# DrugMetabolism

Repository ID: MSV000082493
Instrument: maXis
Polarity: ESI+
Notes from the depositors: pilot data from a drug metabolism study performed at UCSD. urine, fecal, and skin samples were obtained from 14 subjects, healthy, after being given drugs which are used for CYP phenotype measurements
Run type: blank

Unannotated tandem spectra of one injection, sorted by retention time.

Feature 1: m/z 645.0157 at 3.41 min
645.016=1000,83.021=718,384.450=403,575.114=395,270.963=314,382.911=290,598.009=274,524.714=266,225.145=258,398.892=258

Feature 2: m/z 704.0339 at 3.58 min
644.012=1000,645.008=184,574.441=93,250.173=65,132.983=60,643.923=60,230.932=59,322.834=55,661.035=55,512.696=54

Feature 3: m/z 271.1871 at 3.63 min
271.187=1000,80.949=163,188.022=140,117.997=121,224.995=107,167.949=78,255.259=78,204.832=59

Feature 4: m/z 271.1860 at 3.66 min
271.186=1000,206.128=87,193.041=77,230.956=66,204.017=64,184.983=56,167.955=43

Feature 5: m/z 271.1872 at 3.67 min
271.186=1000,256.264=422,93.096=211,134.015=197,82.944=184,216.178=177

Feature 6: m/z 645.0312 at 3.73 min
580.977=1000,354.888=700,132.985=680,216.866=680,505.839=600,332.063=580,300.908=560,361.050=560,597.061=560,358.430=500

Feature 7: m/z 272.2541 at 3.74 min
254.249=1000,272.256=435,118.994=143,210.965=143,232.910=126,255.244=126,212.066=109,223.094=88,82.946=68,216.145=54

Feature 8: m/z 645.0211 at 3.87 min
645.017=1000,502.831=311,533.772=243,396.787=209,107.968=196,481.099=196,583.889=182,80.949=169,479.990=169,356.862=155

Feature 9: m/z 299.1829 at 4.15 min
299.182=1000,253.181=189,252.984=93,245.138=90,258.241=84,141.095=63,284.171=54

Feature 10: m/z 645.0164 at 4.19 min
645.008=1000,534.098=411,442.830=368,341.236=337,622.023=337,507.236=305,182.958=284,462.981=284,567.987=284,348.967=242

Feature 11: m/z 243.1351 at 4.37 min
243.134=1000,90.981=173,81.071=130,157.013=127,198.196=85

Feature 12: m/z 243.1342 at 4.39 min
243.135=1000,218.962=132,161.980=120,223.981=102

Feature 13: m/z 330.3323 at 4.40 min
330.337=1000,310.255=155,258.865=152,123.112=145,194.938=145,214.903=132,290.947=128,95.016=118,269.224=115,269.951=115

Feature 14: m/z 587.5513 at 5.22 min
587.553=1000,543.492=168,503.262=117,216.935=99,476.147=90,200.857=87,421.910=87,456.298=75,527.056=75,262.950=63

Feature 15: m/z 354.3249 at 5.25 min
331.299=1000,313.292=292,295.283=213,77.006=197,243.216=134,75.026=120,349.279=117,93.033=109,99.063=109,141.111=109

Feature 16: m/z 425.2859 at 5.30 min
425.286=1000,105.035=109,219.854=90,365.132=75,295.150=73,343.224=73,247.126=68,346.786=68,405.325=66,409.108=66

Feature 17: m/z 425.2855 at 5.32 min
425.289=1000,311.119=99,423.253=99,184.123=85,422.431=83,133.973=80,165.052=78,259.120=78,177.122=70,136.137=61

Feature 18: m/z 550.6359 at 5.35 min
550.628=1000,206.900=141,537.427=128,392.018=109,353.266=104,358.045=96,80.948=86,207.897=86,354.254=86,474.877=83

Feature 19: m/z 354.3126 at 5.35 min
331.299=1000,313.291=438,332.302=397,135.081=249,314.290=219,89.042=184,147.080=156,129.072=151,333.306=145,131.093=142

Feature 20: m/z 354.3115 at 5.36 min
331.300=1000,313.290=235,129.070=185,332.300=176,131.088=168,333.300=122,147.079=113,349.323=90,103.059=86,95.014=79

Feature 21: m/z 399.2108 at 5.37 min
399.212=1000,397.322=166,311.291=107,379.318=107,243.851=101,358.750=71,294.978=69,196.991=65,244.837=63,297.973=63

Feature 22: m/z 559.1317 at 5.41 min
559.128=1000,237.108=91,208.102=79,423.744=79,208.255=66,395.273=66,165.132=62,299.077=62,200.943=60,225.042=60

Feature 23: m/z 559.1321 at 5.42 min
559.130=1000,301.212=43,557.188=29,557.412=27,253.013=27,486.405=26,458.690=24,303.859=23,374.105=23,544.451=23

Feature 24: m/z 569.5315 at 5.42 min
569.533=1000,283.279=217,317.250=147,566.574=134,256.809=119,312.326=119,236.240=88,296.866=85,306.957=85,184.071=80

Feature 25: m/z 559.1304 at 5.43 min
559.132=1000,372.099=69,371.098=49,373.102=48,301.213=40,357.070=40,224.062=39,283.036=28,320.212=28,351.180=28

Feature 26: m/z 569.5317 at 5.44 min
569.531=1000,566.578=199,311.309=148,299.300=104,309.302=90,310.311=81,531.255=79,385.724=76,480.271=76,282.280=74

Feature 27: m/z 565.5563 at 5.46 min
282.277=1000,310.310=740,311.313=556,283.281=550,300.311=367,309.319=355,327.338=308,281.299=272,279.222=254,563.056=249

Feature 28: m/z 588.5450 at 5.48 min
588.552=1000,330.011=232,304.166=207,360.321=167,80.946=157,468.786=141,394.969=121,575.318=121,509.063=111,325.805=101

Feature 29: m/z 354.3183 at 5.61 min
331.301=1000,354.316=599,313.292=497,332.302=328,131.086=163,314.303=145,113.076=140,89.041=130,95.014=118,77.005=102

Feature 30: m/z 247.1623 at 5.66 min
124.086=1000,219.070=141,189.106=125,125.094=107,151.146=77,206.134=70,123.985=39

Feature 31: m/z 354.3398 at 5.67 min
331.301=1000,313.291=412,332.300=213,113.078=140,117.074=140,77.005=136,103.064=111,187.997=111,349.314=102,295.271=100

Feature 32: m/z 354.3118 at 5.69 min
331.306=1000,313.292=480,75.025=350,349.311=281,295.275=219,99.062=209,314.289=206,95.016=157,102.042=157,135.083=157

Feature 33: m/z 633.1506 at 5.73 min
633.150=1000,373.094=61,371.096=57,372.101=35,357.062=33,375.098=24,447.118=23,355.070=23,356.066=22,265.014=21

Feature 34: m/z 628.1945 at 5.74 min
371.101=1000,355.070=663,223.063=552,372.101=419,356.069=381,281.050=288,297.082=272,445.118=226,285.011=204,429.088=190

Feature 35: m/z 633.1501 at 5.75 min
633.153=1000,297.079=48,357.053=46,373.101=45,371.095=37,375.104=36,447.119=36,372.108=34,357.078=33,224.065=28

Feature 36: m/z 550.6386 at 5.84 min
267.116=1000,511.408=923,547.005=923,190.901=897,489.659=897,269.117=872,148.085=795,308.122=795,223.091=769,298.344=744

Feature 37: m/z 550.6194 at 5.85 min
82.946=1000,282.984=657,265.103=642,285.005=612,415.082=582,189.065=537,267.164=537,347.857=537,387.242=418,305.134=388

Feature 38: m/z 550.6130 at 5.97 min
298.343=1000,156.997=431,236.122=395,470.259=395,273.091=358,410.778=321,425.166=312,481.463=312,107.968=294,400.725=294

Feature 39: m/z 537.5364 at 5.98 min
282.279=1000,537.540=857,299.308=698,281.293=467,283.296=134,283.277=129,183.066=126,300.311=126,225.874=123,90.975=120

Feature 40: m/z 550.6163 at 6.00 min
298.345=1000,299.305=937,299.331=683,196.857=619,348.144=603,267.836=540,296.331=540,382.351=524,441.725=508,486.995=508

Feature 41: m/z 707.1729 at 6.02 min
707.169=1000,284.810=118,455.809=118,459.893=104,404.756=102,622.589=99,165.924=93,334.825=93,380.903=93,607.396=93

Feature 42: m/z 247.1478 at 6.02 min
124.085=1000,125.084=159,165.112=105,206.097=101,80.949=97,106.042=80,225.166=70,217.878=66,201.137=48,206.889=38

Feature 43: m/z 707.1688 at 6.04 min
707.170=1000,223.063=47,355.069=32,358.092=27,445.126=26,283.118=24,429.083=22,644.011=20,372.105=20,374.093=19

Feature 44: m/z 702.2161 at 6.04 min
355.070=1000,445.120=428,297.084=365,371.105=360,372.108=335,430.091=326,357.066=313,299.060=309,429.084=292,223.061=271

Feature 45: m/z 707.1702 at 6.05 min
707.168=1000,357.063=20,371.107=20,373.106=19,431.089=18,355.070=16,372.090=15,447.120=15,268.999=14,224.063=13

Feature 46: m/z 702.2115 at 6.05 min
371.095=1000,355.067=735,372.105=639,356.068=625,223.058=622,281.047=429,445.109=357,429.086=354,357.065=268,559.515=223

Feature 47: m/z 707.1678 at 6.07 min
707.170=1000,223.066=47,705.483=41,225.057=40,447.109=34,357.059=33,455.195=29,355.073=26,512.973=25,362.038=24

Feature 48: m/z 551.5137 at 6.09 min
282.289=1000,535.517=620,284.807=574,381.943=540,109.102=483,265.116=471,110.141=437,169.042=437,213.026=425,340.822=425

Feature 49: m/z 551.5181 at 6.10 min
551.517=1000,282.277=420,298.343=280,369.884=260,80.949=227,213.025=227,190.893=193,364.977=193,409.107=193,138.905=173

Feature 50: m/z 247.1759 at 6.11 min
124.087=1000,80.946=141,125.089=81,200.861=78,189.114=67,244.964=44,165.107=39

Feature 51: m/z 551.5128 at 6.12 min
282.279=1000,184.892=850,334.758=833,443.114=650,295.265=583,90.973=567,296.252=567,278.800=550,414.183=550,167.031=533

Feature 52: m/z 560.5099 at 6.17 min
560.518=1000,433.137=69,527.317=66,524.203=64,398.717=45,549.102=43,200.855=42,276.798=42,360.780=41,222.879=40

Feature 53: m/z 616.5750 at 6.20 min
616.576=1000,540.008=470,250.121=327,475.998=316,331.949=286,559.513=262,412.001=220,245.927=214,284.810=208,225.923=202

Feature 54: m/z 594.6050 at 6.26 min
310.309=1000,327.334=248,190.901=154,328.337=143,179.901=102,185.008=102,340.774=102,461.268=102,282.809=97,124.090=94

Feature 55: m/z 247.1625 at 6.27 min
124.085=1000,165.114=116,206.145=113,247.163=98,125.083=85,148.087=57,164.121=44,189.111=44,240.875=41,80.947=36

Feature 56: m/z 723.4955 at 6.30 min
685.437=1000,686.435=254,663.447=110,496.276=87,495.261=78,551.326=75,664.443=70,665.461=69,440.209=45,635.336=41

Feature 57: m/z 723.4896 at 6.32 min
685.434=1000,686.433=207,663.448=174,664.450=93,608.394=86,552.331=83,607.397=76,551.326=73,687.434=57,665.477=52

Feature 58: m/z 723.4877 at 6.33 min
685.437=1000,686.436=265,663.456=171,664.459=122,607.396=63,687.446=62,608.394=59,551.334=57,552.327=47,685.252=46

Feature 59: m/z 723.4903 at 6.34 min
685.438=1000,663.455=338,686.443=235,664.462=86,495.266=49,665.473=48,551.332=48,687.452=46,608.417=40,607.395=40

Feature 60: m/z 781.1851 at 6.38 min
781.191=1000,124.085=101,343.014=75,372.096=73,223.065=72,297.081=59,355.066=58,371.103=56,116.106=54,285.011=54

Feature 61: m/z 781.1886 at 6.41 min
781.188=1000,371.101=98,355.065=72,373.098=59,446.121=52,431.080=50,357.069=49,445.118=46,298.083=40,447.125=34

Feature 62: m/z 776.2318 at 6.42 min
355.069=1000,371.101=974,429.089=468,297.081=456,445.118=435,356.067=310,299.060=279,359.027=279,503.103=246,223.062=208

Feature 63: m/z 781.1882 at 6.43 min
781.190=1000,431.082=86,371.106=81,225.886=66,355.083=62,356.063=62,266.990=54,299.086=52,557.288=51,296.877=48

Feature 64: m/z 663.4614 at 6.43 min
663.451=1000,495.265=909,607.391=841,551.326=614,496.269=338,608.401=225,383.142=208,552.333=126,439.201=124,598.626=113

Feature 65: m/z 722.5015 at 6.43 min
685.435=1000,663.457=336,686.442=263,664.455=165,439.196=112,607.384=105,551.332=101,608.401=69,552.318=35,342.909=34

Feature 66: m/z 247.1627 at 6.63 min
124.085=1000,247.164=240,206.138=93,148.087=84,83.061=81,148.064=78,230.131=72,178.897=51

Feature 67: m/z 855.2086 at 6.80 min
855.209=1000,223.062=142,355.077=92,300.071=81,299.064=80,341.021=74,852.262=74,371.103=72,287.004=65,356.071=57

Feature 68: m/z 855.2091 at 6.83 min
855.209=1000,356.074=120,372.106=111,371.098=108,448.122=93,447.101=85,340.835=76,463.021=64,558.159=58,587.535=58

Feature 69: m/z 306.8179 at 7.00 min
305.159=1000,80.947=511,82.943=104,140.970=104,244.846=104,251.082=102,190.975=93,129.987=90,241.046=68,138.878=65

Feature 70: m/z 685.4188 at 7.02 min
462.076=1000,429.364=979,341.809=723,433.077=723,514.786=723,377.005=702,425.136=702,329.090=681,492.803=681,683.461=681

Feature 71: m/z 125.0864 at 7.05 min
125.089=1000,78.429=145,119.608=145

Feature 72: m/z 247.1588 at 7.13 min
124.086=1000,80.947=136,148.087=80,125.083=69,230.139=58,107.967=57,82.050=49,164.962=48,165.113=42,206.150=38

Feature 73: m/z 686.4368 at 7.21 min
686.439=1000,198.860=292,226.947=254,570.367=250,353.282=221,223.086=208,298.840=196,528.710=196,517.423=183,190.970=171

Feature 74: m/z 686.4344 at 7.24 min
475.052=1000,184.990=939,205.053=796,301.174=796,397.904=735,430.089=735,302.798=714,456.908=694,358.822=653,523.811=653

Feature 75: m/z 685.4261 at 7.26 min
158.968=1000,368.188=519,672.904=506,156.986=494,216.916=481,529.966=481,137.058=468,647.612=456,256.907=443,354.887=443

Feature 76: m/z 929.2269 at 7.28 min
929.219=1000,355.064=348,445.126=318,206.891=239,608.988=239,887.970=214,372.103=209,447.125=209,200.028=204,454.866=199

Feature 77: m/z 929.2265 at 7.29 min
929.232=1000,371.099=402,299.060=352,316.068=216,429.093=208,669.274=186,448.119=178,140.068=163,226.949=163,260.823=163

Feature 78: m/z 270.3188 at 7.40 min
186.218=1000,159.082=808,82.944=558,117.957=500,202.853=423

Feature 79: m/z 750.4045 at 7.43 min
709.381=1000,710.381=758,711.387=658,216.922=301,616.812=143,695.339=125,711.336=122,712.385=117,328.928=110,232.893=107

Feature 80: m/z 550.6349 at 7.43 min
550.629=1000,298.348=109,415.851=79,216.923=69,547.282=44,512.852=36,176.034=35,294.101=35,184.887=33,433.825=32

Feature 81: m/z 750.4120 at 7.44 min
709.380=1000,710.384=747,711.384=636,216.924=251,695.351=195,471.155=157,226.950=155,677.324=155,712.391=143,546.828=131

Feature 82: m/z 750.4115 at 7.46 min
709.383=1000,710.386=317,216.923=219,695.355=190,711.380=182,226.950=173,712.379=145,158.967=114,693.341=110,747.348=84

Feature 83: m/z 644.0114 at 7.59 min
644.009=1000,540.053=161,204.031=134,174.898=124,481.235=124,525.732=124,365.851=120,206.937=117,414.708=96,411.885=93
